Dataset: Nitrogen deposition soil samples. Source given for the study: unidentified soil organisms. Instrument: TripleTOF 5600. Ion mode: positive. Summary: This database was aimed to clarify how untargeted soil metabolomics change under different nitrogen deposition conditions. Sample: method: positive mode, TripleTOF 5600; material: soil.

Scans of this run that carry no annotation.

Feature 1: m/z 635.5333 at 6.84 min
<Mz>338.2674 280.2626 321.2465 263.2398 320.2576 245.2300 303.2320 338.2260 298.2705 321.2645</Mz>
<I>999 811 639 338 284 257 241 128 103 89</I>

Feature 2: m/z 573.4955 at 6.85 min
<Mz>296.2615 279.2314 261.2229 556.3693 278.2535 243.2010 123.1161 276.2777 383.2347 280.2583</Mz>
<I>999 703 583 567 401 312 267 266 235 201</I>

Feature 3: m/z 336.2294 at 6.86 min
<Mz>262.1794 248.1607 336.2262 276.1876 318.2384 290.2090 150.0918 94.0289 81.0177</Mz>
<I>999 515 333 332 194 185 178 70 33</I>

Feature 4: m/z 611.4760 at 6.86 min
<Mz>280.2625 316.2235 318.2410 263.2370 281.2689 245.2245 296.2532 210.1890 297.2592 95.0853</Mz>
<I>999 703 369 226 214 134 52 48 44 41</I>

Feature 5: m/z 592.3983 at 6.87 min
<Mz>296.2605 297.2631 279.2326 280.2361 294.2451 295.2419 277.2174 109.1019 263.2356 280.2665</Mz>
<I>999 965 463 360 322 264 185 106 95 88</I>

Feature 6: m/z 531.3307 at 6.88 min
<Mz>279.1568 261.1505 167.0333 163.0784 149.0639 55.0556 149.0240 235.1786 233.1506 205.0824</Mz>
<I>999 660 640 411 197 196 161 135 134 126</I>

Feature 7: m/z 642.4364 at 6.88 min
<Mz>625.4016 526.3358 399.2449 318.2412 330.1733 295.2322 286.1657 280.2708 300.1724 163.0772</Mz>
<I>999 189 143 98 80 75 74 74 67 56</I>

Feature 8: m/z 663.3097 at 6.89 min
<Mz>155.0708 69.0347 366.2649 663.3190 366.3004 327.1367 241.1088 585.2535 319.2480 431.2077</Mz>
<I>999 909 890 679 563 533 505 375 360 322</I>

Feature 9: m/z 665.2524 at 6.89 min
<Mz>665.2575 297.0586 334.2145 315.0848 69.0355 367.1358 487.1506 619.3979 469.1528 297.0766</Mz>
<I>999 196 167 146 144 140 121 113 89 86</I>

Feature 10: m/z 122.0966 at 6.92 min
<Mz>122.0945 106.0644 79.0547 77.0387 107.0726 93.0670 120.0795 78.0373 53.0407 51.0264</Mz>
<I>999 416 368 358 196 119 92 90 84 73</I>

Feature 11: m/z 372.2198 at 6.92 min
<Mz>256.2719 251.9636 356.0677 355.1136 73.0485 169.1256 60.0815 81.0666 143.1050 74.0981</Mz>
<I>999 495 442 441 367 304 302 281 280 269</I>

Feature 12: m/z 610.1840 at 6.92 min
<Mz>355.0674 280.2650 610.1813 296.2619 221.0864 281.0519 266.9976 297.2715 279.2349 296.2463</Mz>
<I>999 426 412 354 318 306 286 232 212 205</I>

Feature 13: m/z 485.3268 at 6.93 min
<Mz>239.1801 203.1414 137.0934</Mz>
<I>999 230 189</I>

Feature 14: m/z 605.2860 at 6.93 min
<Mz>83.0505 245.1024 227.0915 327.1478 209.0824 489.1880 507.2135 343.1762 101.0590 243.1218</Mz>
<I>999 838 695 389 374 313 250 205 192 172</I>

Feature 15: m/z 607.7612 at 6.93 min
<Mz>296.2625 227.0892 83.0506 327.1383 529.1858 425.1016 55.0578 411.1144 327.1562 99.0837</Mz>
<I>999 689 661 604 384 344 279 254 226 187</I>

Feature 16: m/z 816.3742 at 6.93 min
<Mz>816.3860 163.0770 145.0619 325.1461 131.0832 133.0606 756.2459 121.0645 413.1617</Mz>
<I>999 114 64 48 31 26 24 20 18</I>

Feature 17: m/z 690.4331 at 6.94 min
<Mz>395.1811 318.2391 690.4402 320.2562 395.2344 395.2625 687.3532 297.2612 687.4191 555.1101</Mz>
<I>999 478 87 79 44 44 44 29 22 13</I>

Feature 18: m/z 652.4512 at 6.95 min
<Mz>296.2598 320.2655 280.2616 280.2380 263.2326 318.2402 634.4676 652.4549 67.0611 263.2490</Mz>
<I>999 727 632 389 377 311 292 222 95 94</I>

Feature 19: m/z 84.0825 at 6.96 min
<Mz>42.0365 41.0402 43.0556 57.9347 69.0604</Mz>
<I>999 282 98 53 22</I>

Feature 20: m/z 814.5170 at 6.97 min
<Mz>797.4922 814.5099 182.1158 797.4655 616.3900 598.3679 399.2586 172.1365 200.1403 797.5347</Mz>
<I>999 647 412 283 133 98 80 79 76 75</I>

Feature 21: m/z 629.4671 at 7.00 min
<Mz>334.2168 318.2395 296.2663 319.2475 281.2758 279.2451 351.2549 280.2620 197.1458 335.1294</Mz>
<I>999 295 171 162 83 83 62 55 46 45</I>

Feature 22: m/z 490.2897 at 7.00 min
<Mz>195.0335 116.9672 320.2497 149.0246 279.2243 455.3233 177.0244 159.1134 298.2103 279.1724</Mz>
<I>999 385 221 125 92 88 73 69 47 46</I>

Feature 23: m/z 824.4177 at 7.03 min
<Mz>285.1113 585.2367 483.1790 824.4205 253.0843 323.1281 280.2592 425.2052 687.3065 687.3324</Mz>
<I>999 561 398 374 356 300 265 239 228 152</I>

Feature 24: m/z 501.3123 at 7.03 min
<Mz>501.3065 492.3115 359.7371 145.1046 285.1487 205.0611 77.0364 455.2267 400.2410 81.0691</Mz>
<I>999 69 59 50 35 29 27 22 21 19</I>

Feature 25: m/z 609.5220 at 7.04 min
<Mz>296.2589 279.2331 297.2639 355.0719 280.2346 261.2188 267.0020 127.1153 109.1023 184.1382</Mz>
<I>999 386 202 106 70 51 42 35 35 32</I>

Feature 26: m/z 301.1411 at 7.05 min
<Mz>301.1438 149.0247 283.2785 121.0306 93.0337 81.0729 65.0407 80.0255 97.1016 70.0730</Mz>
<I>999 429 105 86 55 47 42 37 10 9</I>

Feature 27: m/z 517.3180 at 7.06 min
<Mz>251.1263 318.2110 239.0900 223.1365 517.3182 301.1394 163.0746 318.2469 149.0568 205.1289</Mz>
<I>999 406 402 340 296 282 187 174 159 140</I>

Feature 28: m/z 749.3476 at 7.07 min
<Mz>155.0701 749.3369 69.0348 241.1096 327.1465 517.2211 345.1548 259.1174 413.1762 431.1836</Mz>
<I>999 604 533 428 289 209 189 168 168 146</I>

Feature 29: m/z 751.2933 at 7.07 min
<Mz>751.2948 155.0684 69.0347 625.2545 383.1016 327.1467 557.2142 281.0919 469.1488 297.0484</Mz>
<I>999 411 353 218 205 189 165 146 113 90</I>

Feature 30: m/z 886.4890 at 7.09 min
<Mz>886.4869 739.4241 493.2831 349.1985 868.4603 787.4515 547.3090 448.2690 640.3536 595.3101</Mz>
<I>999 259 171 110 94 76 74 58 52 50</I>

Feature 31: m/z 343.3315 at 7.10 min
<Mz>245.2224 280.2623 263.2335 46.0678 121.1000 67.0558 80.0479 95.0845 107.0890 86.0633</Mz>
<I>999 822 621 566 441 342 179 160 151 101</I>

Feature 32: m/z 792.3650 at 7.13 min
<Mz>497.1904 792.3571 155.0704 318.2417 497.3340 774.4613 241.1084 69.0359 327.1432 495.2672</Mz>
<I>999 662 542 400 312 249 235 228 203 175</I>

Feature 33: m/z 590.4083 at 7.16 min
<Mz>296.2575 573.2903 373.1884 453.3246 320.2595 173.0817 318.2448 279.2373 513.3596 573.3076</Mz>
<I>999 586 355 339 329 290 273 266 166 147</I>

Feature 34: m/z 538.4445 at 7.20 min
<Mz>538.4421 417.3699 491.4416 377.3363 351.3196 473.4505 281.0583 283.0416 295.2689 377.3516</Mz>
<I>999 279 261 239 119 93 81 79 48 44</I>

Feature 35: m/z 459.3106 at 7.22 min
<Mz>441.2953 459.3116 167.0698 441.3299 113.0253 159.1216 133.0976</Mz>
<I>999 581 466 190 175 21 19</I>

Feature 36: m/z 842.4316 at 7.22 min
<Mz>161.0623 423.1818 687.3099 179.0712 483.1767 163.0788 585.2443 789.4441 687.3400 842.4217</Mz>
<I>999 887 879 801 790 703 695 673 628 556</I>

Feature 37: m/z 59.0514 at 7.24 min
<Mz>43.0211 42.0122 59.0490 41.0411 42.0202 54.0103 44.0280</Mz>
<I>999 132 87 73 25 12 11</I>

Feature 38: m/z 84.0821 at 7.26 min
<Mz>42.0377 41.0425 43.0586 57.9365 41.0289 42.9286</Mz>
<I>999 271 215 108 40 33</I>

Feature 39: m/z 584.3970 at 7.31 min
<Mz>284.1877 301.2161 318.2276 416.1856</Mz>
<I>999 142 133 30</I>

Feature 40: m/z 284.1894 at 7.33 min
<Mz>239.1493 45.0351 41.0416 89.0576</Mz>
<I>999 867 828 610</I>

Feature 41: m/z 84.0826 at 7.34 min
<Mz>42.0373 43.0575 41.0435 57.9357 68.0489 41.0355</Mz>
<I>999 125 116 78 31 14</I>

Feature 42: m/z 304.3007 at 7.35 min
<Mz>91.0545 212.2366 58.0670 69.0711</Mz>
<I>999 706 160 108</I>

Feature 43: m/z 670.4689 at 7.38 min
<Mz>298.2716 245.2233 280.2667 329.2609 395.1807 388.2870 329.2791 281.2542 69.0687</Mz>
<I>999 253 180 147 107 106 73 45 45</I>

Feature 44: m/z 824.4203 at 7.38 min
<Mz>705.3312 585.2371 441.2006 483.1779 425.2212 177.0554 807.4495 339.1196 321.1315 307.1063</Mz>
<I>999 602 461 413 259 125 89 58 56 55</I>

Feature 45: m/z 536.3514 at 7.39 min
<Mz>281.0528 326.9696 147.0682 415.0402 320.2531 536.3458 265.0173 519.1328 503.0831 341.0258</Mz>
<I>999 322 317 285 182 177 145 145 114 106</I>

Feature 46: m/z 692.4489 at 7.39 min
<Mz>395.1805 692.4569 320.2582 395.2101 367.1316 395.2361 674.4166</Mz>
<I>999 468 466 228 91 31 21</I>

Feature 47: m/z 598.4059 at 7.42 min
<Mz>320.2569 280.2688 598.4042 251.1974 282.2899 492.3136 263.2478 299.2762 298.2825 282.2502</Mz>
<I>999 173 145 94 75 66 48 26 26 25</I>

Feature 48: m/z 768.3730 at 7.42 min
<Mz>330.1698 736.2861 439.2103 751.3557 320.2587 355.1779 87.0820 280.2640 177.0894</Mz>
<I>999 610 343 336 201 116 95 68 27</I>

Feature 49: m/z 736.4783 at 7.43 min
<Mz>298.2747 439.2138 383.1518 280.2660 281.2491 263.2382 680.2255 233.0831 439.1746 701.4896</Mz>
<I>999 899 734 658 426 363 300 231 203 192</I>

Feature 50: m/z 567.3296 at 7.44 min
<Mz>301.1311 507.1847 116.9670 461.1815 163.0690</Mz>
<I>999 306 147 146 43</I>

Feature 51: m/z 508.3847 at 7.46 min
<Mz>473.3447 399.3131 381.2957 325.2732 289.2510 111.1152 455.3322 81.0677 97.0642 109.0982</Mz>
<I>999 970 846 354 145 126 109 92 76 71</I>

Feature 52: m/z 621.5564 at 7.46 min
<Mz>296.2587 324.2924 307.2635 233.2252 308.2902 273.2592 95.0848 291.2582 123.1110 261.2193</Mz>
<I>999 863 510 445 411 333 250 191 149 145</I>

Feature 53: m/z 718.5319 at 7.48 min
<Mz>718.5391 665.6124 701.4941 346.2693 384.3211 701.5076 395.1807 701.6154 683.6044 401.3433</Mz>
<I>999 816 461 448 321 290 261 261 257 241</I>

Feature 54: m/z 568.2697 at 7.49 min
<Mz>80.0514 489.2220 105.0685 301.1492 383.1414 86.1001 249.1139 83.0490 83.0850</Mz>
<I>999 468 445 413 207 74 42 24 24</I>

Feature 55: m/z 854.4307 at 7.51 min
<Mz>351.1242 453.1869 421.1632 319.0959 735.3452 837.5540 453.2121 808.5891 735.3222 717.3203</Mz>
<I>999 445 255 182 177 131 102 97 77 61</I>

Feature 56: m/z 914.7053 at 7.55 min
<Mz>600.4085 572.4188 487.3312 601.4241 617.4512 374.2401 601.3981 459.3337 555.3915 683.4142</Mz>
<I>999 125 110 62 53 52 34 33 19 19</I>

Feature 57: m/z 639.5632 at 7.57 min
<Mz>325.2905 324.2810 298.2830 263.2339 280.2648 309.2982 308.2152 308.3004 175.1447 172.1337</Mz>
<I>999 713 711 462 317 251 222 222 209 187</I>

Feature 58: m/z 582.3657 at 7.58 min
<Mz>541.3479 541.3212 257.1324 189.1686 459.3060 259.1526 541.3956 280.2651</Mz>
<I>999 447 138 118 92 69 50 36</I>

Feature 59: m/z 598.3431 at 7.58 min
<Mz>557.3142 320.2552 282.2737 575.3187 513.3285 281.2670 511.3098 493.2935 557.2783 511.3310</Mz>
<I>999 362 165 157 132 128 107 97 51 49</I>

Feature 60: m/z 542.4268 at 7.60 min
<Mz>542.4198 525.3960 89.0616 133.0856 525.4234 177.1101 85.1025 371.2155 243.2365 45.0378</Mz>
<I>999 655 381 261 136 135 132 127 84 80</I>

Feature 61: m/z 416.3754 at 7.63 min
<Mz>171.1377 253.1883 127.1085</Mz>
<I>999 153 54</I>

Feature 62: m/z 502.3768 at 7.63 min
<Mz>502.3798 359.2100 485.3344 147.0863 122.0955 247.2010 291.2230 485.3562 133.0892 200.2006</Mz>
<I>999 718 687 405 369 350 304 295 257 252</I>

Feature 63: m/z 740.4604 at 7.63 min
<Mz>723.4294 397.2978 415.3236 723.3987 723.4117 256.2657 253.1969 129.0546 125.0942 443.1816</Mz>
<I>999 281 164 163 163 145 128 114 90 85</I>

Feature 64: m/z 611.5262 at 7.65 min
<Mz>298.2743 280.2603 183.1354 297.2407 298.2383 298.2549 263.2432 184.1387 81.0693 281.2517</Mz>
<I>999 947 536 536 371 333 296 291 232 216</I>

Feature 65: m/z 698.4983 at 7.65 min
<Mz>308.2997 291.2742 273.2563 373.2034 373.1874 354.3452 147.0770</Mz>
<I>999 337 308 169 85 82 27</I>

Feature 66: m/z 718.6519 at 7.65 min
<Mz>665.5911 401.3548 395.1681 384.3213 683.5960 346.2607 701.6254 395.3406 665.6274 89.0573</Mz>
<I>999 844 568 402 239 128 121 91 59 43</I>

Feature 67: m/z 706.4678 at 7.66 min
<Mz>706.4699 259.1685 381.2919 661.4398 324.2847 73.0289 291.2312 339.2425 320.2508 381.2704</Mz>
<I>999 445 333 95 75 71 71 55 50 50</I>

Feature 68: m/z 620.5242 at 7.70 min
<Mz>324.2849 324.3085 307.2644 585.4013 307.2520 346.2763 324.2577 133.1028</Mz>
<I>999 602 365 270 147 52 50 48</I>

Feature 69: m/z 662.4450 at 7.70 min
<Mz>662.4437 89.0595 247.2071 95.0899 645.3922 205.1017 73.0302 617.4108 147.0816 339.1238</Mz>
<I>999 100 95 79 77 58 52 50 49 37</I>

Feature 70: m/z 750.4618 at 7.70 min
<Mz>437.1877 381.1365 346.2756 297.2396 437.2069 279.2328 695.2468 297.2612 205.0866 183.1341</Mz>
<I>999 554 528 520 445 267 187 183 152 144</I>

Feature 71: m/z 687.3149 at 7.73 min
<Mz>451.1519 483.1808 346.2698 322.1231 390.2276 298.2747 468.1512 321.1225 345.1542 289.0849</Mz>
<I>999 962 290 288 233 180 153 152 132 112</I>

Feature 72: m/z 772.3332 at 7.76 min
<Mz>699.2448 451.1297 329.0951 397.1572 341.0968 343.1184 221.1147 341.1130</Mz>
<I>999 568 343 314 291 262 140 58</I>

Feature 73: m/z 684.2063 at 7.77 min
<Mz>355.0686 684.1968 429.0921 341.0236 666.5963 221.0829 281.0387 666.6592 109.1072 429.0711</Mz>
<I>999 966 832 712 498 430 323 249 134 133</I>

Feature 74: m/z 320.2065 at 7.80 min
<Mz>121.0133 285.1717 203.0930 118.9982 75.0258 122.9982 87.0472 104.9806 285.2001</Mz>
<I>999 923 516 218 64 35 34 32 18</I>

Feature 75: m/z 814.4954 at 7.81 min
<Mz>814.4975 761.4810 743.4518 761.4613 725.4013 761.4279 135.0429 743.4160 725.4374 109.0607</Mz>
<I>999 475 416 292 250 219 154 108 107 76</I>

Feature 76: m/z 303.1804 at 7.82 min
<Mz>121.0145 285.1739 203.0925 104.9848 118.9972 137.0064 95.0836 113.0961</Mz>
<I>999 486 356 158 95 90 38 20</I>

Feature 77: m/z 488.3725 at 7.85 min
<Mz>299.2595 435.3303 425.3331 177.1615 187.1344 389.3165 471.3410 223.1610 453.3414 83.0884</Mz>
<I>999 488 459 327 304 292 268 258 210 203</I>

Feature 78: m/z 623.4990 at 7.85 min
<Mz>346.2707 292.2213 277.2207 324.2846 280.2617 275.2127 214.1814 95.0851 155.1082 93.0719</Mz>
<I>999 346 337 243 226 224 197 131 126 98</I>

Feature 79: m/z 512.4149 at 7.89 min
<Mz>327.2018 512.4107 133.0859 89.0602 177.1138 45.0361 239.1538 495.3998 495.3722 221.1306</Mz>
<I>999 721 540 487 236 150 122 93 70 62</I>

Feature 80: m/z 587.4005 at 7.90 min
<Mz>177.1304 277.2103 327.2596 118.0753 164.0799 105.0669</Mz>
<I>999 666 362 326 256 103</I>

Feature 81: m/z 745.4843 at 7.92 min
<Mz>728.4534 700.4592 502.2858 728.4157 474.3065 587.3847 389.2034 301.2571 615.3619 700.4940</Mz>
<I>999 333 242 197 157 138 112 89 70 68</I>

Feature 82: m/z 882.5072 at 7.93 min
<Mz>882.5074 469.2394 391.1819 373.1771 733.3859 173.1513 355.1786 619.3411 229.1380 127.0421</Mz>
<I>999 379 187 182 146 124 102 101 61 61</I>

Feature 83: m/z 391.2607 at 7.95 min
<Mz>149.0234 133.0651 107.0489 134.0680 374.1870 164.0796 163.0747 121.0665 147.0811 122.0724</Mz>
<I>999 814 668 615 574 380 368 278 243 213</I>

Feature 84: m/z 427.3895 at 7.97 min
<Mz>409.3866 212.2417 409.3615 410.3489 230.2483 153.0497 228.2310 69.0763 100.1107 69.0713</Mz>
<I>999 381 294 235 198 108 88 72 58 24</I>

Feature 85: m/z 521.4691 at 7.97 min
<Mz>277.2171 294.2461 179.1412 228.2323 127.1120 228.2107 109.0998 81.0695 57.0710 83.0851</Mz>
<I>999 884 857 516 94 76 70 68 51 46</I>

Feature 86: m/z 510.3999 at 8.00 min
<Mz>181.0889 133.0627 145.0629 163.0764 159.0780 175.0737 107.0518 228.2302 171.0883 369.2801</Mz>
<I>999 539 430 420 347 291 284 249 216 211</I>

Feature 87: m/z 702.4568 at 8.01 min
<Mz>666.5933 385.3297 401.3533 386.3478 667.6389 384.3205 425.3338 684.5855 667.5899 228.2313</Mz>
<I>999 265 257 238 234 200 125 119 117 103</I>

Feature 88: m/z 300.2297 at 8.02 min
<Mz>300.2273 228.2268 81.0718 45.0362 69.0682</Mz>
<I>999 338 135 100 31</I>

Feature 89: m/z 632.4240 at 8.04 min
<Mz>632.4185 284.3244 270.3149 336.3160 597.4752 568.3751 89.0657 102.1297 83.0524 269.1889</Mz>
<I>999 893 871 728 647 631 625 535 482 434</I>

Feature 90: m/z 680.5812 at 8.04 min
<Mz>385.3345 147.1191 403.2608 367.3284 149.1315 293.2845 163.1476 386.3292 382.2976 663.4381</Mz>
<I>999 121 111 106 88 76 71 65 65 57</I>

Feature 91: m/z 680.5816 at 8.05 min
<Mz>385.3279 662.4684 311.2740 177.1618 201.1663 627.4890 278.2408 261.2179 199.1719 195.1756</Mz>
<I>999 156 143 108 108 101 93 82 57 57</I>

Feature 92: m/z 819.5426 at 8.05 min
<Mz>199.1328 819.5438 603.9034 730.5482 445.2681 793.5295 542.3803 509.3136 131.0476</Mz>
<I>999 397 170 141 110 98 81 39 20</I>

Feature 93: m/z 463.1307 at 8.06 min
<Mz>281.0515 207.0333 223.0650 355.0684 265.0212 341.0169 149.0449 297.0832 267.0034 371.1035</Mz>
<I>999 527 468 132 126 115 100 88 83 75</I>

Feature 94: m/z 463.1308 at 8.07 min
<Mz>281.0519 223.0643 207.0294 266.9981 265.0199 355.0666 248.9895 297.0841 149.0427 371.0989</Mz>
<I>999 456 349 265 195 136 114 107 88 84</I>

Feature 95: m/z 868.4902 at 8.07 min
<Mz>868.4904 455.2217 469.2444 229.1442 173.1525 343.2130 833.4485 355.1755 341.1585 241.1040</Mz>
<I>999 235 141 122 102 83 74 73 70 61</I>

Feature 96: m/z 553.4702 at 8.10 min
<Mz>300.2288 276.2281 255.2495 163.0736 277.1129 254.2487 145.0598 135.1130 263.2319 107.0482</Mz>
<I>999 239 80 67 56 53 44 39 36 34</I>

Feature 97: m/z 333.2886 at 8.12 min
<Mz>80.0504 107.0524 105.0719</Mz>
<I>999 33 32</I>

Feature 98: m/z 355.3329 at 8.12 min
<Mz>102.0931 309.1676 292.1968 60.0472 184.0258 307.1457 91.0552 102.1264 128.1046 95.0884</Mz>
<I>999 479 394 245 155 151 151 145 130 126</I>

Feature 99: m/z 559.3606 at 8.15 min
<Mz>279.1598 261.1459 167.0333 263.2036 149.0223 243.1386 163.0755 235.1695 177.0532 151.0747</Mz>
<I>999 701 436 259 171 135 119 117 115 110</I>

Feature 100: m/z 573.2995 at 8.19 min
<Mz>313.2707 439.3539 95.0871 89.0597</Mz>
<I>999 74 52 33</I>
